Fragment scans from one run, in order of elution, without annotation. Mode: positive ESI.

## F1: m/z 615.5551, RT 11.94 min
133.0862  1.000; 191.0681  0.579; 197.0743  0.708; 209.0741  0.616; 297.2451  0.676;
301.1349  0.574; 320.2982  0.583; 337.2367  0.597; 415.2557  0.621; 518.2983  0.528;
519.2975  0.602; 559.5063  0.750; 613.3733  0.546; 613.5038  0.514

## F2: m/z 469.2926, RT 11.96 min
165.0248  0.797; 184.1710  0.894; 185.1799  0.707; 191.1082  0.821; 198.1123  0.724;
201.0310  0.707; 267.1178  0.789; 277.2122  0.724; 295.1255  0.797; 298.1778  0.732;
335.3113  0.732; 425.0711  0.764; 466.5250  1.000; 467.0202  0.780

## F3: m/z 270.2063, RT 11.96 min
98.0573  0.134; 140.1060  0.176; 167.1206  0.142; 168.1008  0.469; 169.0827  0.096;
170.1131  0.097; 206.1177  0.085; 207.1488  0.322; 208.1516  0.080; 224.1276  0.100;
225.1575  1.000; 226.1460  0.193; 226.1664  0.171; 230.1391  0.101

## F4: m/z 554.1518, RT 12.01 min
223.0632  0.948; 224.0643  0.158; 225.0423  0.709; 266.9990  0.165; 281.0505  0.132;
285.0100  0.460; 286.0081  0.133; 299.0606  0.931; 300.0609  0.325; 303.0187  0.151;
355.0692  1.000; 356.0692  0.374; 357.0674  0.169; 371.0997  0.152

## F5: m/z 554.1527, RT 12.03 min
223.0629  0.869; 224.0614  0.171; 225.0422  0.699; 226.0423  0.137; 266.9973  0.131;
281.0490  0.180; 285.0097  0.505; 299.0608  1.000; 300.0613  0.246; 301.0609  0.132;
303.0195  0.151; 355.0686  0.888; 356.0699  0.306; 357.0653  0.140

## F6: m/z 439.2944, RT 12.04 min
123.0490  0.124; 150.0891  0.075; 236.1616  0.060; 250.1779  0.074; 280.1838  0.238;
281.1921  0.070; 312.1777  0.057; 322.0960  0.081; 323.1063  0.077; 376.3176  1.000;
377.3148  0.176; 378.2292  0.070; 437.0621  0.060; 437.2868  0.084

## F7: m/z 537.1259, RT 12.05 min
281.2944  0.209; 282.2785  1.000; 283.2801  0.268; 299.3058  0.160; 300.3108  0.048;
461.2758  0.040

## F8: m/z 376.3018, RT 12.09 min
95.0825  0.133; 122.0899  0.140; 123.0785  0.208; 157.0868  0.217; 205.1187  0.162;
235.0971  0.187; 246.1218  0.144; 291.2574  0.136; 298.9958  0.174; 304.1674  0.140;
318.2078  0.171; 374.2211  0.136; 374.3039  1.000; 374.3579  0.135

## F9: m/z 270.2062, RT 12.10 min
98.0592  0.097; 124.1159  0.068; 126.0943  0.103; 140.1049  0.250; 141.1093  0.074;
167.1192  0.233; 168.1012  0.295; 169.0982  0.086; 207.1484  0.283; 213.1163  0.065;
224.1225  0.087; 225.1596  1.000; 226.1413  0.124; 226.1613  0.130

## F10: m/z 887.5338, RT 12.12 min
144.0719  0.048; 145.0519  0.052; 262.2506  0.059; 299.2567  1.000; 300.2627  0.401;
301.2695  0.079; 523.4684  0.213; 524.4716  0.391; 525.4788  0.191; 526.4881  0.070;
645.2687  0.048; 645.3458  0.514; 646.3538  0.163; 647.3493  0.067

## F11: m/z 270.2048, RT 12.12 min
98.0608  0.065; 112.0759  0.083; 126.0913  0.070; 140.1068  0.128; 167.1209  0.240;
168.1017  0.304; 169.0976  0.044; 173.1298  0.047; 180.1189  0.047; 185.1297  0.052;
207.1498  0.295; 224.1326  0.048; 225.1589  1.000; 226.1608  0.177

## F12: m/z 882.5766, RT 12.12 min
299.2571  1.000; 300.2611  0.152; 523.4709  0.423; 524.4754  0.159; 525.4756  0.042

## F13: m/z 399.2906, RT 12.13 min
114.0926  0.473; 123.0435  1.000; 141.0702  0.514; 151.1499  0.518; 155.1076  0.442;
167.0695  0.455; 194.0835  0.701; 207.0963  0.496; 238.2568  0.406; 250.1455  0.536;
291.1706  0.544; 323.2206  0.491; 336.2249  0.594; 397.2805  0.415

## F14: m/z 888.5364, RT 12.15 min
137.0604  0.046; 139.0785  0.040; 299.2582  0.486; 300.2608  0.295; 301.2626  0.143;
366.1064  0.050; 523.4720  0.056; 524.4758  0.110; 525.4754  0.091; 577.5120  0.047;
645.3433  1.000; 646.3534  0.297; 647.3547  0.078; 648.3554  0.042

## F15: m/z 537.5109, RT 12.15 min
281.2944  0.169; 282.2786  1.000; 283.2805  0.167; 299.3049  0.184

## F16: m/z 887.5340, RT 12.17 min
111.1170  0.055; 299.2570  1.000; 300.2599  0.715; 301.2620  0.126; 365.1001  0.045;
523.4655  0.181; 524.4761  0.405; 525.4727  0.208; 526.4822  0.076; 645.3430  0.717;
646.3503  0.258; 647.3565  0.057; 885.5594  0.040

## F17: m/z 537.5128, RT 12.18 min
281.2938  0.206; 282.2783  1.000; 283.2823  0.241; 299.3053  0.135

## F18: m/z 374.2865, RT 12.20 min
95.0864  0.793; 130.0671  0.560; 151.1406  0.541; 202.1187  0.591; 221.2220  0.654;
222.1139  0.623; 227.0173  0.635; 245.0323  0.541; 245.0610  0.667; 271.1991  0.604;
302.2733  0.686; 319.0854  0.635; 359.2545  0.623; 372.2858  1.000

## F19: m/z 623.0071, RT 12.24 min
289.9415  0.099; 331.9497  0.111; 351.9565  0.112; 373.9622  0.076; 393.9688  0.270;
413.9715  0.125; 415.9715  0.122; 455.9897  0.191; 475.9958  0.229; 477.9870  0.396;
540.0057  1.000; 541.0123  0.165; 558.0163  0.244; 559.0129  0.081

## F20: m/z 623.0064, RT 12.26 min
287.9473  0.079; 331.9543  0.181; 351.9525  0.098; 373.9604  0.097; 393.9678  0.112;
413.9721  0.184; 415.9698  0.132; 455.9896  0.133; 475.9987  0.158; 477.9905  0.391;
478.9852  0.112; 540.0070  1.000; 541.0042  0.159; 558.0184  0.372

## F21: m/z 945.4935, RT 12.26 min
157.1216  0.043; 887.5704  1.000; 888.5768  0.430; 889.5720  0.125; 890.5809  0.069

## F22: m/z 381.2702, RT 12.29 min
112.0783  0.251; 178.0832  0.251; 181.1039  0.212; 234.1104  0.668; 267.0582  0.207;
279.1698  0.371; 291.1640  0.720; 292.1729  0.381; 293.1685  0.257; 322.2083  0.208;
336.2257  1.000; 337.2296  0.254; 364.3276  0.211; 379.2741  0.286

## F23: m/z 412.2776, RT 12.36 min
376.3178  1.000; 377.3198  0.189

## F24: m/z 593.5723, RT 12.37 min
309.3261  0.121; 310.3101  1.000; 311.3131  0.264; 327.3353  0.214; 328.3385  0.047;
591.4791  0.047

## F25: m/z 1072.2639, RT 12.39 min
223.0632  0.126; 299.0603  0.332; 300.0612  0.108; 355.0690  1.000; 356.0696  0.324;
357.0684  0.177; 359.0275  0.357; 360.0273  0.116; 371.1004  0.564; 372.1021  0.209;
373.0854  0.129; 429.0880  0.362; 430.0877  0.154; 445.1187  0.234

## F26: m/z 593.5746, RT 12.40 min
309.3261  0.143; 310.3105  1.000; 311.3129  0.186; 327.3364  0.214; 328.3381  0.066;
591.4647  0.047

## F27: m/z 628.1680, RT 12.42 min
167.0536  0.125; 223.0628  0.541; 225.0426  0.431; 281.0499  0.125; 285.0088  0.447;
286.0104  0.119; 299.0609  0.561; 300.0616  0.165; 303.0188  0.121; 355.0692  1.000;
356.0692  0.289; 357.0687  0.190; 359.0265  0.319; 371.0999  0.178

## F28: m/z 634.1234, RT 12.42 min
223.0631  0.314; 227.0352  0.422; 285.0078  0.370; 287.0085  0.401; 299.0674  0.412;
300.0622  0.452; 301.0573  0.600; 302.0595  0.455; 355.0689  0.437; 356.0721  0.801;
357.0643  1.000; 358.0700  0.717; 359.0696  0.557; 360.0321  0.377

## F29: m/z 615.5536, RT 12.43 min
107.0846  0.147; 109.1025  0.165; 167.0526  0.185; 226.1740  0.345; 233.0877  0.166;
239.0898  0.202; 265.1359  0.182; 300.0719  0.171; 559.5276  0.225; 612.4138  0.833;
612.9188  1.000; 613.4175  0.218; 613.5497  0.151; 613.9133  0.189

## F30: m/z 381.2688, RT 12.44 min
107.0834  0.207; 126.0874  0.257; 206.1208  0.214; 207.0982  0.181; 225.1609  0.356;
234.1099  0.452; 237.1195  0.206; 263.1323  0.194; 279.1638  0.233; 291.1682  1.000;
325.1609  0.180; 336.2286  0.945; 337.2346  0.255; 338.2414  0.160

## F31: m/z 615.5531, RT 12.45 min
185.0477  0.134; 235.1267  0.201; 237.1102  0.158; 255.1179  0.183; 302.0579  0.154;
335.2881  0.177; 355.0643  0.159; 559.5154  0.358; 560.5310  0.167; 611.8891  0.216;
612.4013  0.807; 612.9141  1.000; 613.3372  0.195; 613.4228  0.344

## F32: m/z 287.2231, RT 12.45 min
107.0890  0.190; 109.1011  0.265; 130.0652  0.193; 161.0946  0.271; 163.1072  0.175;
168.1006  0.151; 171.1127  0.423; 173.1287  0.317; 207.1514  0.190; 217.1509  0.244;
225.1587  1.000; 226.1568  0.140; 231.1697  0.190; 244.0614  0.161

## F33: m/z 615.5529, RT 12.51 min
111.0721  0.193; 209.1310  0.206; 226.1775  0.178; 237.1118  0.165; 299.2577  0.175;
460.3046  0.177; 517.2945  0.184; 519.2914  0.193; 559.5168  0.572; 560.5053  0.168;
612.4139  0.359; 612.9206  1.000; 613.4244  0.454; 613.9210  0.240

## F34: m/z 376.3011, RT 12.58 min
99.0305  0.538; 109.1010  0.423; 115.0749  1.000; 121.1188  0.555; 197.0787  0.439;
227.1799  1.000; 229.0124  0.840; 259.1282  0.434; 259.1625  0.472; 263.2066  0.544;
272.0685  0.428; 299.2425  0.439; 321.1517  0.560; 374.3066  0.434

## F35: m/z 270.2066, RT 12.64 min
98.0627  0.132; 126.0895  0.099; 140.1072  0.107; 167.1160  0.234; 168.1017  0.376;
169.0893  0.060; 169.1024  0.071; 207.1472  0.219; 208.1481  0.043; 224.1262  0.048;
225.1595  1.000; 226.1472  0.171; 226.1615  0.183

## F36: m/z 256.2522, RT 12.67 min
124.0775  0.258; 135.0432  0.248; 136.1116  0.233; 154.0950  0.309; 155.0672  0.524;
159.0839  0.294; 164.1118  0.336; 165.0493  0.224; 191.1702  0.303; 196.1037  0.330;
200.2064  0.224; 210.1121  0.327; 212.1268  1.000; 213.1282  0.355

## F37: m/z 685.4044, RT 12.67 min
99.0498  0.805; 123.0414  0.526; 131.0325  0.660; 133.0119  0.541; 213.1036  0.578;
215.1645  0.639; 242.1008  0.583; 323.1367  1.000; 341.1571  0.655; 497.2675  0.897;
553.3438  0.557; 591.2965  0.557; 608.4044  0.722; 682.3037  0.588

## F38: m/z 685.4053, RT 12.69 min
133.0832  0.406; 223.0636  0.492; 295.1550  0.594; 387.2699  0.410; 441.2095  0.500;
483.3975  0.434; 496.2701  1.000; 497.2845  0.992; 553.3351  0.605; 609.3875  0.754;
665.4673  0.735; 683.2900  0.496; 683.4714  0.473; 683.6022  0.434

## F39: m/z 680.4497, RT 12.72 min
383.1444  0.063; 439.2043  0.299; 495.2666  1.000; 496.2238  0.071; 496.2673  0.312;
497.2768  0.093; 551.3276  0.874; 552.3302  0.573; 607.3919  0.709; 608.3958  0.229;
609.3994  0.073; 663.4513  0.487; 664.4492  0.170; 665.4571  0.073

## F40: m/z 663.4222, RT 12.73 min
136.0596  0.091; 203.1254  0.136; 261.1689  0.061; 304.0371  0.066; 383.1497  0.060;
439.2036  0.223; 495.2643  1.000; 496.2650  0.144; 551.3311  0.404; 552.3329  0.174;
607.3926  0.126; 608.3907  0.078; 622.0309  0.068; 661.4240  0.067

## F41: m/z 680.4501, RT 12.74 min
383.1484  0.068; 439.1971  0.190; 440.2053  0.115; 495.2653  1.000; 496.2660  0.296;
497.2720  0.044; 551.3274  0.918; 552.3339  0.237; 553.3322  0.099; 607.3880  0.669;
608.3903  0.168; 609.4059  0.074; 663.4529  0.504; 664.4522  0.151

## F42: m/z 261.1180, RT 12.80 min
133.1021  1.000; 153.0872  0.550; 165.0959  0.680; 176.1233  0.763; 179.1394  0.641;
191.1291  0.634; 201.1151  0.534; 209.1150  0.511; 221.1277  0.580

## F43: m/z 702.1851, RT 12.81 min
167.0560  0.154; 223.0634  0.463; 225.0421  0.277; 285.0058  0.198; 299.0611  0.505;
355.0687  1.000; 356.0651  0.331; 357.0666  0.168; 359.0278  0.427; 360.0284  0.156;
361.0255  0.183; 371.1026  0.212; 373.0814  0.226; 429.0927  0.172

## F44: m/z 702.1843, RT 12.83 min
223.0621  0.524; 225.0419  0.154; 285.0081  0.348; 297.0814  0.131; 299.0621  0.560;
300.0604  0.153; 355.0681  1.000; 356.0686  0.326; 357.0664  0.276; 359.0273  0.592;
360.0296  0.137; 371.1008  0.225; 372.0976  0.127; 429.0866  0.271

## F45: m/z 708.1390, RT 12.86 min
223.0609  0.447; 225.0591  0.595; 286.0145  0.431; 299.0577  0.627; 300.0621  0.766;
301.0573  1.000; 355.0699  0.853; 356.0671  0.759; 357.0645  0.834; 358.0681  0.860;
359.0291  0.603; 359.0637  0.667; 361.0216  0.746; 362.0228  0.508

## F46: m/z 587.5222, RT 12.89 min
195.0986  0.586; 217.1031  0.503; 233.1162  0.628; 265.1039  1.000; 280.1685  0.581;
301.1376  0.586; 324.1291  0.555; 389.3063  0.529; 393.1833  0.529; 413.2603  0.754;
439.2979  0.524; 475.3045  0.586; 585.4274  0.508; 585.5308  0.712

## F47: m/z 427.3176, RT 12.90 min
97.1019  0.774; 140.0818  0.537; 157.0559  0.521; 173.0107  0.595; 179.0683  0.569;
180.1743  0.511; 181.0795  0.637; 195.0919  0.505; 209.0659  0.558; 263.0865  0.547;
270.1720  0.600; 298.1643  1.000; 326.1837  0.505; 425.3047  0.705

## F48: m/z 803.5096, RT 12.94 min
301.1389  0.110; 413.2639  1.000; 414.2690  0.272

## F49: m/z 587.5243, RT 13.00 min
135.0785  0.253; 157.1147  0.186; 177.0851  0.214; 190.0205  0.244; 193.0624  0.179;
195.0923  0.281; 252.1304  0.220; 279.1165  0.218; 301.1345  0.216; 351.2169  0.192;
413.2709  1.000; 489.3042  0.192; 560.2753  0.194; 585.5268  0.371

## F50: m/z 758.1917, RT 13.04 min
149.0465  0.199; 167.0558  0.489; 225.0429  0.246; 239.0945  0.380; 281.0495  0.228;
299.0593  1.000; 300.0618  0.280; 301.0589  0.201; 355.0688  0.474; 359.0280  0.495;
360.0261  0.144; 415.0381  0.236; 429.0892  0.185; 503.1010  0.182

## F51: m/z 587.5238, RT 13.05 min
109.1087  1.000; 123.0959  0.619; 131.0733  0.574; 137.0619  0.704; 153.0870  0.561;
213.1431  0.645; 213.1822  0.555; 311.1463  0.542; 351.1701  0.697; 444.2282  0.542;
558.0231  0.942; 585.0602  0.761; 585.4494  0.587; 585.5231  0.716

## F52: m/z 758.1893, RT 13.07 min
167.0551  0.350; 225.0423  0.318; 239.0957  0.396; 281.0511  0.170; 299.0612  1.000;
300.0623  0.257; 301.0570  0.148; 355.0714  0.396; 359.0284  0.526; 360.0261  0.143;
415.0340  0.280; 429.0868  0.204; 430.0915  0.151; 503.1096  0.148

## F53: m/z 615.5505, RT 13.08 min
157.1242  0.541; 179.0663  0.381; 232.9904  0.348; 253.1624  0.459; 342.7466  0.471;
353.1604  0.381; 413.2617  0.524; 424.2827  0.442; 435.2406  0.344; 499.4673  0.459;
559.5188  1.000; 560.5278  0.889; 612.4953  0.488; 613.5668  0.656

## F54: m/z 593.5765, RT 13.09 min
285.0988  0.063; 309.3248  0.175; 310.3090  1.000; 311.3134  0.278; 312.3217  0.048;
327.3377  0.105; 328.3408  0.050

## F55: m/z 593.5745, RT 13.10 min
137.0555  0.044; 309.3253  0.134; 310.3113  1.000; 311.3155  0.193; 327.3357  0.204

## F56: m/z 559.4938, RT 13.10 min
149.1328  1.000; 152.0368  0.692; 195.1289  0.742; 220.1529  0.817; 280.2631  0.759;
334.1835  0.725; 352.0678  0.842; 355.2012  0.792; 359.2080  0.825; 385.2456  0.825;
394.1969  0.775; 498.9494  0.734; 556.1143  0.817; 557.4352  0.950

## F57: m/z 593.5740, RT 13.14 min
309.3223  0.214; 310.3106  1.000; 311.3123  0.143; 312.3114  0.055; 327.3338  0.131

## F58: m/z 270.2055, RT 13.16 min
111.0406  0.046; 126.0916  0.116; 140.1052  0.145; 167.1199  0.200; 168.1036  0.310;
169.0865  0.054; 170.1105  0.046; 179.1157  0.059; 207.1520  0.163; 208.1551  0.041;
224.1288  0.061; 225.1594  1.000; 226.1416  0.177

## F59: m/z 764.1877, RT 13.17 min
167.0544  0.430; 225.0432  0.232; 239.0954  0.372; 240.0950  0.265; 241.0920  0.247;
299.0621  1.000; 300.0616  0.640; 301.0605  0.816; 357.0672  0.225; 359.0273  0.281;
360.0289  0.329; 361.0253  0.452; 362.0265  0.260; 417.0363  0.279

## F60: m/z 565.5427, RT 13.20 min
197.0788  0.076; 281.2932  0.228; 282.2774  0.613; 283.2831  0.237; 299.3034  0.217;
309.3253  0.133; 310.3118  1.000; 311.3137  0.259; 327.3328  0.240; 388.9984  0.059;
405.2189  0.059; 461.2422  0.059; 477.2109  0.067; 563.3336  0.063

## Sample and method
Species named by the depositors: Colostethus panamansis
MS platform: maXis
Run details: setting: ventral skin; extract: ethyl acetate; medium: R2A broth
Project: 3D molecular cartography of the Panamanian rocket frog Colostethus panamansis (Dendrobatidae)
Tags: Colostethus panamansis, 3D molecular cartography, skin-associated bacteria
